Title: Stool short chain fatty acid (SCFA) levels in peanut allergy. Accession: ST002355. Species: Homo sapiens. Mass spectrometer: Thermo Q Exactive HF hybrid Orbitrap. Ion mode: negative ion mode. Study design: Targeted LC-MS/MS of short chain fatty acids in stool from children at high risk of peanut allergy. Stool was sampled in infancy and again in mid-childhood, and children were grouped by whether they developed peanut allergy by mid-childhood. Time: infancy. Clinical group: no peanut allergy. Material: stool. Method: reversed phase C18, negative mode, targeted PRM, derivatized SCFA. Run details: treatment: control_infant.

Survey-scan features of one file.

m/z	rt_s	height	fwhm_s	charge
391.8972	406	5.7e3	33	-
264.9286	406	5.2e3	3	-
153.9324	406	4.8e3	8	-
168.8355	406	5.3e3	16	-
204.9563	406	4.8e3	5	-
327.1274	406	9.9e3	18	-
171.8311	406	6.7e3	2	-
154.0137	407	1.7e4	4	-
387.1852	407	1.3e4	3	-
264.0628	407	7.9e3	3	-
324.0840	407	5.9e3	3	-
292.0578	407	5.1e3	2	-
164.8948	407	4.8e3	3	-
277.0671	407	1.0e4	10	-
197.0812	407	7.4e3	43	-
171.8312	407	6.1e3	3	-
319.1049	407	7.1e3	3	-
242.8749	407	6.2e3	8	-
188.1003	408	1.7e4	18	-
160.9144	408	7.8e3	5	-
179.9020	408	6.3e3	23	-
265.9278	408	5.1e3	2	-
373.9054	408	4.9e3	7	-
168.9480	408	8.6e3	3	-
324.8590	408	4.9e3	6	-
237.9243	408	4.9e3	4	-
231.0873	409	1.2e4	18	-
174.9152	409	1.1e4	2	-
307.1414	409	7.1e3	3	-
345.9020	409	5.3e3	5	-
365.1106	409	4.7e3	2	-
291.8652	410	5.7e3	6	-
316.0616	410	5.3e3	3	-
348.9535	411	2.5e4	4	-
178.0251	411	1.1e4	7	-
165.0297	411	1.1e4	3	-
254.0667	411	5.8e3	3	-
360.8581	411	5.7e3	10	-
196.8846	411	4.9e3	4	-
216.9281	411	4.7e3	4	-
288.0395	411	2.6e4	5	-
350.9513	411	1.6e4	4	-
253.0598	411	6.6e3	3	-
230.1114	411	5.7e3	6	-
165.8936	411	5.3e3	6	-
314.9242	411	4.8e3	9	-
280.0940	412	1.4e4	2	-
290.0365	412	9.5e3	3	-
180.9304	412	7.1e3	4	-
266.9102	412	5.5e3	14	-
173.1176	412	4.9e3	6	-
269.1033	412	9.4e3	11	-
225.1130	412	5.6e3	1	-
235.8633	412	5.5e3	1	-
282.9365	412	1.0e4	64	-
174.9154	412	8.2e3	1	-
387.8760	412	7.1e3	57	-
180.8123	412	8.2e3	11	-
398.8869	412	6.6e3	4	-
306.9377	412	6.4e3	2	-
283.0648	413	8.2e3	4	-
201.0763	413	7.1e3	2	-
286.9700	413	9.1e3	65	-
182.9209	413	7.8e3	7	-
311.9346	414	1.5e4	119	-
384.8846	414	7.8e3	4	-
424.8186	414	6.6e3	5	-
463.8964	414	6.6e3	20	-
324.0839	414	2.6e4	5	-
232.7638	414	1.9e4	7	-
174.9134	414	1.6e4	5	-
352.1312	414	1.4e4	2	-
295.0283	414	1.4e4	3	-
246.8864	414	1.2e4	66	-
235.8608	414	9.6e3	2	-
160.9146	414	8.1e3	2	-
462.8793	414	7.9e3	8	-
162.9117	414	7.7e3	13	-
246.9363	414	1.4e4	68	-
324.9428	414	1.3e4	7	-
272.8990	415	1.6e4	7	-
185.0812	415	1.3e4	10	-
251.0062	415	1.3e4	2	-
317.0248	415	2.3e4	4	-
389.0246	415	2.1e4	4	-
415.9855	415	2.1e4	4	-
298.9432	415	1.9e4	3	-
252.0748	415	1.9e4	4	-
349.0792	415	1.8e4	4	-
251.1483	415	1.6e4	4	-
313.0291	415	1.6e4	5	-
235.9901	415	1.4e4	5	-
322.8870	415	1.3e4	2	-
331.0401	416	2.5e4	4	-
169.0912	416	2.3e4	4	-
216.9368	416	2.2e4	36	-
174.9963	416	1.8e4	13	-
293.0306	416	1.7e4	5	-
301.1204	416	1.6e4	4	-
180.9295	416	1.4e4	7	-
198.9221	416	1.3e4	11	-
150.9459	416	1.1e4	6	-
228.9026	416	2.1e4	84	-
383.0172	416	2.0e4	3	-
480.1274	416	1.9e4	4	-
176.9514	416	1.7e4	8	-
322.0218	416	1.6e4	4	-
424.0192	416	1.4e4	3	-
288.9534	416	1.3e4	5	-
349.9949	416	2.3e4	2	-
289.1204	416	2.2e4	5	-
305.0007	416	2.1e4	5	-
257.9189	416	1.8e4	3	-
211.0915	416	2.5e4	3	-
321.0316	416	1.7e4	5	-
447.1550	416	1.6e4	4	-
327.0849	416	1.6e4	4	-
257.1029	416	1.5e4	2	-
333.8977	416	9.8e3	4	-
443.8655	417	2.1e4	2	-
388.0115	417	1.8e4	4	-
211.0972	417	1.5e4	68	-
307.8906	417	1.4e4	20	-
362.8754	417	1.3e4	5	-
234.7611	417	2.4e4	2	-
277.0968	417	1.8e4	6	-
248.9094	417	1.7e4	3	-
329.1518	417	1.5e4	5	-
230.7658	417	1.5e4	3	-
162.8926	417	1.3e4	28	-
273.9185	417	1.1e4	67	-
181.0158	417	1.0e4	3	-
274.9604	417	1.4e4	1	-
290.8736	417	1.0e4	4	-
314.9928	417	8.7e3	3	-
283.9134	418	1.5e4	10	-
359.8714	418	1.2e4	68	-
244.9853	418	1.8e4	38	-
298.1045	418	1.7e4	4	-
306.0402	418	1.6e4	2	-
227.0381	418	1.2e4	23	-
324.8825	418	1.1e4	15	-
388.8915	418	1.1e4	2	-
437.8489	418	9.2e3	6	-
171.0267	418	9.1e3	13	-
334.9349	418	8.3e3	3	-
218.3207	418	1.4e4	1	-
453.1300	418	1.2e4	2	-
297.0803	418	2.5e4	18	-
152.0455	418	1.3e4	2	-
309.0416	418	1.1e4	11	-
245.0466	418	1.0e4	3	-
154.0136	418	1.0e4	6	-
369.9057	418	9.1e3	2	-
290.9034	418	7.8e3	20	-
306.0498	419	2.2e4	4	-
174.9144	419	1.6e4	7	-
305.9714	419	1.4e4	4	-
285.0804	419	1.4e4	10	-
307.9692	419	1.2e4	4	-
235.8612	419	9.9e3	3	-
320.8864	419	9.3e3	5	-
180.9229	419	9.1e3	6	-
269.1032	419	8.5e3	6	-
275.9062	419	8.4e3	65	-
160.8918	419	7.6e3	34	-
398.8868	419	7.5e3	6	-
180.8121	419	7.4e3	5	-
384.8848	419	5.8e3	28	-
332.9377	419	1.4e4	2	-
165.0661	419	1.2e4	2	-
367.1875	419	1.2e4	4	-
160.9137	419	1.2e4	5	-
203.2179	419	9.2e3	2	-
234.1579	419	8.5e3	5	-
168.9477	419	8.3e3	2	-
215.9262	419	8.1e3	31	-
165.0549	419	7.7e3	35	-
402.8990	419	7.6e3	37	-
282.9537	419	6.3e3	21	-
308.9588	419	1.4e4	4	-
391.8972	419	6.9e3	64	-
180.0408	419	5.6e3	8	-
181.9313	419	5.0e3	10	-
222.9059	420	6.6e3	49	-
169.0498	420	6.3e3	2	-
194.9460	420	6.1e3	22	-
356.8309	420	6.3e3	8	-
153.9323	420	6.1e3	4	-
208.0174	420	2.6e4	1	-
295.0800	420	2.1e4	33	-
187.9338	420	1.0e4	66	-
158.8922	420	6.0e3	8	-
255.0332	420	5.7e3	9	-
358.8612	421	6.5e3	16	-
162.9116	421	6.4e3	10	-
387.8760	421	6.3e3	20	-
231.1236	421	6.1e3	12	-
185.0425	421	5.4e3	2	-
224.9127	421	8.3e3	35	-
488.8291	421	6.0e3	29	-
157.0861	421	5.2e3	22	-
468.8971	421	4.9e3	6	-
316.8875	421	8.5e3	8	-
351.9012	421	6.0e3	63	-
173.1176	421	5.7e3	17	-
200.9401	421	5.6e3	3	-
345.9020	421	5.4e3	15	-
242.8744	421	5.0e3	1	-
241.8824	421	1.8e4	66	-
307.8562	421	7.1e3	21	-
187.8882	421	5.9e3	19	-
321.9427	421	5.3e3	2	-
265.9278	421	5.2e3	2	-
420.8415	422	1.3e4	65	-
213.0554	422	1.1e4	4	-
190.8878	422	8.3e3	62	-
193.0501	422	6.3e3	20	-
411.8552	422	5.3e3	5	-
335.1504	422	5.2e3	9	-
280.0941	422	1.3e4	3	-
213.0490	422	1.1e4	5	-
180.9294	422	7.9e3	6	-
154.9456	422	5.7e3	22	-
218.9820	422	1.3e4	65	-
320.9038	422	8.5e3	26	-
356.9243	422	7.2e3	64	-
269.0855	422	5.2e3	10	-
187.0606	422	4.7e3	5	-
204.9662	422	4.9e3	11	-
343.8938	423	5.4e3	20	-
273.9235	423	5.0e3	11	-
235.8615	423	8.7e3	6	-
267.8870	423	6.6e3	52	-
329.8387	423	5.3e3	1	-
191.9299	423	5.3e3	3	-
160.9146	424	9.0e3	13	-
288.9006	424	6.6e3	63	-
321.9427	424	6.3e3	14	-
174.9142	424	1.4e4	6	-
239.9350	424	4.7e3	1	-
309.8797	424	1.5e4	66	-
316.9061	424	1.1e4	53	-
240.9108	424	1.1e4	47	-
169.0499	424	5.4e3	12	-
196.8942	424	5.1e3	5	-
396.8822	424	4.9e3	4	-
478.1252	425	7.7e3	2	-
237.8974	425	7.3e3	15	-
207.9183	425	6.2e3	34	-
186.9386	425	4.9e3	1	-
298.1565	425	4.8e3	3	-
159.8860	425	4.8e3	3	-
210.9495	425	6.4e3	49	-
259.9095	425	5.5e3	3	-
242.8752	425	5.4e3	3	-
238.8898	425	4.8e3	4	-
389.8919	425	6.0e3	16	-
222.9108	425	5.7e3	7	-
314.9242	425	4.7e3	5	-
244.8881	425	7.0e3	46	-
345.8644	425	6.5e3	14	-
429.8598	426	9.8e3	65	-
387.1488	426	5.8e3	4	-
295.8818	426	5.7e3	12	-
216.8983	426	6.4e3	8	-
417.9254	426	5.4e3	9	-
207.9842	426	4.7e3	5	-
385.1694	427	8.6e3	2	-
360.8580	427	5.5e3	4	-
329.8386	427	4.7e3	3	-
287.0445	427	6.3e3	2	-
184.8891	427	5.5e3	4	-
168.9194	427	4.7e3	4	-
204.9563	428	5.2e3	8	-
180.9292	428	8.6e3	8	-
357.1381	428	6.4e3	8	-
306.9378	428	5.0e3	6	-
162.8382	428	8.1e3	63	-
286.9123	428	5.0e3	6	-
179.9020	429	6.4e3	33	-
156.0657	429	5.1e3	8	-
201.0763	429	5.8e3	12	-
168.8355	429	4.9e3	5	-
174.9978	429	9.3e3	3	-
424.8186	430	6.6e3	11	-
285.0513	430	5.4e3	20	-
385.8801	430	4.7e3	8	-
163.0392	430	5.7e3	10	-
174.9142	431	1.5e4	8	-
235.8614	431	9.5e3	8	-
179.9805	431	7.9e3	44	-
225.1130	431	7.0e3	12	-
207.8772	431	4.9e3	5	-
430.9287	431	4.7e3	7	-
174.0013	431	7.8e3	65	-
464.8788	431	4.8e3	4	-
287.9058	431	6.9e3	63	-
200.9190	431	6.4e3	60	-
187.0137	431	5.4e3	31	-
170.8325	431	7.0e3	61	-
444.8913	432	5.2e3	8	-
360.8580	432	5.1e3	3	-
396.8821	432	6.0e3	6	-
195.0599	432	5.8e3	7	-
239.1287	432	5.0e3	2	-
204.9563	432	4.9e3	8	-
265.9107	433	1.7e4	66	-
266.9101	433	5.9e3	23	-
239.9349	433	5.5e3	1	-
273.1346	433	5.4e3	3	-
202.9179	433	5.1e3	18	-
404.0852	433	5.8e3	3	-
184.8948	433	5.2e3	4	-
201.0763	433	5.1e3	6	-
377.0661	433	1.7e4	3	-
387.0950	433	9.8e3	3	-
213.1128	433	5.2e3	6	-
186.9386	433	5.0e3	9	-
409.0769	434	2.6e4	3	-
293.8850	434	1.5e4	67	-
455.0826	434	5.7e3	1	-
417.9252	434	5.1e3	3	-
160.8412	434	7.7e3	50	-
356.8309	434	6.9e3	12	-
202.9605	434	6.1e3	33	-
433.8369	434	5.3e3	5	-
174.9961	434	1.4e4	10	-
222.9108	435	5.6e3	11	-
180.8122	435	5.0e3	6	-
317.0893	435	9.4e3	3	-
160.9144	435	7.9e3	3	-
179.0343	435	5.5e3	15	-
315.8640	435	5.5e3	18	-
216.8983	435	5.1e3	5	-
187.0606	435	5.1e3	8	-
295.8819	435	4.9e3	4	-
369.9059	435	7.4e3	62	-
189.8701	435	5.2e3	10	-
171.8312	436	7.8e3	20	-
204.9663	436	5.2e3	3	-
399.9201	436	1.1e4	64	-
180.9291	436	7.4e3	10	-
249.9187	436	4.9e3	6	-
291.8747	437	6.6e3	4	-
371.1537	437	5.0e3	6	-
306.9378	437	4.9e3	6	-
191.9310	437	5.3e3	9	-
312.9355	437	4.8e3	7	-
209.0757	437	4.8e3	2	-
362.9029	438	6.0e3	6	-
216.9282	438	5.6e3	3	-
166.9425	438	5.5e3	25	-
225.0016	438	4.9e3	7	-
151.0391	438	2.1e4	3	-
316.8749	438	6.0e3	9	-
417.9255	438	5.2e3	2	-
199.0020	438	5.1e3	5	-
273.9236	438	4.7e3	2	-
182.0644	439	1.3e4	3	-
274.9604	439	7.7e3	63	-
214.1445	439	1.4e4	8	-
317.0620	439	9.6e3	26	-
252.0989	439	6.6e3	2	-
185.0425	439	6.4e3	59	-
234.7613	439	6.1e3	7	-
297.1345	439	5.5e3	12	-
312.8852	439	4.9e3	2	-
364.9668	439	1.7e4	4	-
330.0775	439	6.8e3	4	-
411.8552	439	6.7e3	40	-
153.9324	439	5.6e3	14	-
283.9470	439	5.2e3	6	-
174.9977	440	1.0e4	2	-
209.9186	440	7.3e3	62	-
230.7661	440	6.6e3	7	-
235.9922	440	6.5e3	2	-
311.0962	440	6.3e3	13	-
236.9362	440	6.2e3	19	-
286.9123	440	5.4e3	3	-
366.9644	440	5.3e3	2	-
362.9692	440	2.6e4	4	-
280.0940	440	1.4e4	3	-
174.9140	440	1.4e4	9	-
179.0455	440	1.4e4	3	-
334.0659	440	1.1e4	3	-
345.9020	440	5.7e3	9	-
201.0764	440	5.4e3	6	-
192.0661	440	5.2e3	3	-
294.1099	441	1.3e4	3	-
304.0521	441	1.2e4	4	-
235.8612	441	9.1e3	9	-
397.1305	441	8.1e3	13	-
169.0499	441	5.0e3	8	-
186.9386	441	4.9e3	3	-
267.0754	441	4.8e3	2	-
396.8822	441	5.0e3	3	-
255.8221	441	9.6e3	63	-
168.9194	441	4.9e3	17	-
299.0960	442	2.6e4	25	-
